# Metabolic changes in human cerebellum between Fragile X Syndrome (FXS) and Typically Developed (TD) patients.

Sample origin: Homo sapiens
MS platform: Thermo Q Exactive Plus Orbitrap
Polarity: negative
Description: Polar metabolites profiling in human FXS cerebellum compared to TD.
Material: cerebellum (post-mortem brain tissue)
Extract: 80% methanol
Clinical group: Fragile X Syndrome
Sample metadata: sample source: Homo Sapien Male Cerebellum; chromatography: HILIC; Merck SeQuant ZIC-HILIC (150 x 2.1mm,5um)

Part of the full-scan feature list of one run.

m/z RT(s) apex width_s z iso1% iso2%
112.039 155 2.7e4 19 - - -
170.081 155 2.2e4 12 - - -
116.070 155 2.2e4 42 - - -
170.101 155 2.2e4 6 - - -
106.917 155 1.8e4 9 - - -
233.932 155 1.8e4 12 - - -
120.065 156 1.0e5 92 - - -
161.893 156 3.0e4 28 - - -
213.149 156 2.4e4 50 - - -
150.001 156 1.9e4 23 - - -
143.034 158 2.6e4 57 - - -
125.060 158 1.8e4 7 - - -
167.053 158 1.6e4 9 - - -
75.007 159 1.2e5 6 - - -
183.138 159 1.9e4 9 - - -
124.000 159 1.7e4 13 - - -
74.989 160 2.5e4 60 - - -
138.019 160 2.4e4 18 - - -
220.064 160 1.9e4 6 - - -
122.024 162 2.1e4 57 - - -
168.102 162 2.1e4 9 - - -
146.060 162 1.9e4 13 - - -
92.020 163 2.5e4 18 - - -
130.050 163 2.5e4 19 - - -
156.066 163 2.1e4 19 - - -
173.045 163 2.0e4 12 - - -
201.113 163 1.7e4 18 - - -
75.007 165 1.5e5 10 - - -
133.065 165 2.2e4 45 - - -
127.050 165 2.2e4 15 - - -
95.979 165 1.8e4 25 - - -
125.034 166 3.1e4 10 - - -
184.097 166 1.7e4 6 - - -
143.070 168 8.2e4 66 - - -
718.362 168 2.2e4 6 - - -
158.081 168 1.8e4 9 - - -
97.028 169 3.3e4 6 - - -
93.016 169 2.1e4 13 - - -
156.920 169 2.1e4 22 - - -
170.081 169 1.8e4 12 - - -
198.904 169 1.6e4 7 - - -
355.187 171 2.8e4 45 1 22 -
166.956 171 1.7e4 9 - - -
718.028 172 3.6e4 4 - - -
85.998 172 3.2e4 25 - - -
118.932 172 2.7e4 41 - - -
244.906 172 1.9e4 4 - - -
245.895 174 4.6e4 86 - - -
244.897 174 4.6e4 29 - - -
204.124 174 3.2e4 25 - - -
172.105 174 2.5e4 20 - - -
188.986 174 2.3e4 7 - - -
207.138 174 2.3e4 19 - - -
250.037 174 2.2e4 11 - - -
188.939 174 1.6e4 7 - - -
186.078 175 1.5e5 6 - - -
150.066 175 1.5e5 10 - - -
75.007 175 1.5e5 35 - - -
131.035 175 1.5e5 6 - - -
82.040 175 1.4e5 16 - - -
136.050 175 1.4e5 4 - - -
95.024 175 8.3e4 10 - - -
144.056 175 6.7e4 6 - - -
108.019 175 6.0e4 4 - - -
164.046 175 4.3e4 4 - - -
183.067 175 4.1e4 4 - - -
127.050 175 3.8e4 9 - - -
225.089 175 3.5e4 4 - - -
184.062 175 3.3e4 4 - - -
228.089 175 3.1e4 6 - - -
239.105 175 2.6e4 4 - - -
241.084 175 2.3e4 4 - - -
243.100 175 2.1e4 4 - - -
255.100 175 1.9e4 6 - - -
229.084 175 1.9e4 4 - - -
93.000 177 2.4e4 41 - - -
111.044 177 2.1e4 38 - - -
124.000 177 2.0e4 44 - - -
168.102 177 2.0e4 22 - - -
255.247 177 1.7e4 9 - - -
243.899 178 1.1e5 95 - - -
138.066 180 9.6e4 10 - - -
125.034 180 8.7e4 6 - - -
134.071 180 6.4e4 7 - - -
97.039 180 5.9e4 10 - - -
132.048 180 5.9e4 19 - - -
165.077 180 4.4e4 15 - - -
115.050 180 3.4e4 7 - - -
201.077 180 3.2e4 7 - - -
151.039 180 2.6e4 42 - - -
137.923 180 1.7e4 9 - - -
164.954 180 1.7e4 26 - - -
211.170 180 1.6e4 9 - - -
180.015 181 8.1e4 16 - - -
130.050 181 2.3e4 19 - - -
141.055 181 1.6e4 6 - - -
149.968 182 5.1e4 9 - - -
708.684 182 3.0e4 15 - - -
106.917 182 2.2e4 26 - - -
495.497 182 2.0e4 101 - - -
